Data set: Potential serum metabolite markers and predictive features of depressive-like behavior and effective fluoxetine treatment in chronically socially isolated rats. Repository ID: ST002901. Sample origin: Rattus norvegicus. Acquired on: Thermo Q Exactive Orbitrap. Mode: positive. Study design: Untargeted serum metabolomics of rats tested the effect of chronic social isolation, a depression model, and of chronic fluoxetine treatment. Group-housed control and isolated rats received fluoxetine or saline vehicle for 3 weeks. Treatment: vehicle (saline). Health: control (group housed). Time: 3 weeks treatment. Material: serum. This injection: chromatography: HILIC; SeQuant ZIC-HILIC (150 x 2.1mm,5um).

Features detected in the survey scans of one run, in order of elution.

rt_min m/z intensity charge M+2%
16.06 93.044 2.6e5 - -
16.06 160.097 1.1e5 - -
16.06 298.186 3.8e4 - -
16.06 148.097 3.7e4 - -
16.06 115.054 2.7e4 - -
16.06 165.111 2.4e4 - -
16.12 104.107 1.6e6 - -
16.12 156.082 6.0e5 - -
16.12 84.057 5.8e5 - -
16.12 130.159 5.5e5 - -
16.12 200.040 3.9e5 - -
16.12 60.045 3.0e5 - -
16.12 256.001 2.1e5 - -
16.12 82.052 2.1e5 - -
16.12 224.051 1.4e5 - -
16.12 157.097 1.2e5 - -
16.12 134.071 9.6e4 - -
16.12 107.060 8.9e4 - -
16.12 156.112 8.7e4 - -
16.12 159.113 6.2e4 - -
16.12 165.046 5.0e4 - -
16.12 387.046 4.7e4 - -
16.12 377.091 4.4e4 - -
16.12 87.100 3.0e4 - -
16.12 105.074 3.0e4 - -
16.12 243.078 2.9e4 - -
16.12 257.302 2.8e4 - -
16.12 270.016 2.8e4 - -
16.12 178.071 2.8e4 - -
16.12 216.122 2.7e4 - -
16.12 228.170 2.7e4 - -
16.12 150.128 2.6e4 - -
16.12 150.091 2.1e4 - -
16.12 362.180 2.0e4 - -
16.12 149.071 1.9e4 - -
16.12 113.963 1.7e4 - -
16.12 121.064 1.6e4 - -
16.17 164.084 1.3e6 - -
16.17 187.069 6.6e5 - -
16.17 164.090 5.7e5 - -
16.17 311.145 5.4e5 - -
16.17 111.055 4.4e5 - -
16.17 111.068 3.4e5 - -
16.17 117.076 3.0e5 - -
16.17 112.087 2.9e5 - -
16.17 333.127 2.5e5 - -
16.17 320.156 2.0e5 - -
16.17 117.082 1.8e5 - -
16.17 138.066 1.4e5 - -
16.17 218.149 1.4e5 - -
16.17 167.092 1.1e5 - -
16.17 365.065 1.0e5 - -
16.17 139.050 1.0e5 - -
16.17 342.138 9.3e4 - -
16.17 120.095 8.2e4 - -
16.17 333.115 7.7e4 - -
16.17 139.086 5.7e4 - -
16.17 163.087 4.0e4 - -
16.17 126.091 4.0e4 - -
16.17 68.049 3.7e4 - -
16.17 137.071 3.0e4 - -
16.17 152.107 2.9e4 - -
16.17 183.009 2.6e4 - -
16.17 136.087 2.4e4 - -
16.17 182.009 2.3e4 - -
16.17 127.050 2.3e4 - -
16.17 160.181 2.3e4 - -
16.17 92.037 2.2e4 - -
16.17 169.042 2.0e4 - -
16.17 116.080 1.7e4 - -
16.23 355.109 4.3e4 - -
16.23 289.150 3.1e4 - -
16.23 238.080 2.4e4 - -
16.23 132.080 2.3e4 - -
16.28 90.055 1.1e6 - -
16.28 115.597 3.5e4 - -
16.28 127.086 2.0e4 - -
16.28 86.023 1.9e4 - -
16.34 128.950 2.2e4 - -
16.39 144.102 2.8e5 - -
16.39 116.107 1.3e5 - -
16.39 98.096 3.9e4 - -
16.45 84.081 1.0e6 - -
16.45 70.065 4.5e5 - -
16.45 130.122 3.1e5 - -
16.45 160.075 2.7e4 - -
16.45 151.061 2.7e4 - -
16.45 354.931 2.5e4 - -
16.51 64.016 9.2e5 - -
16.51 84.057 6.0e5 1 -
16.51 83.063 5.1e5 - -
16.51 184.123 4.8e5 - -
16.51 523.341 4.7e5 - -
16.51 72.081 3.6e5 1 -
16.51 114.102 3.1e5 - -
16.51 371.211 3.0e5 1 -
16.51 359.238 2.8e5 - -
16.51 60.045 2.5e5 - -
16.51 157.108 1.9e5 - -
16.51 131.129 1.6e5 - -
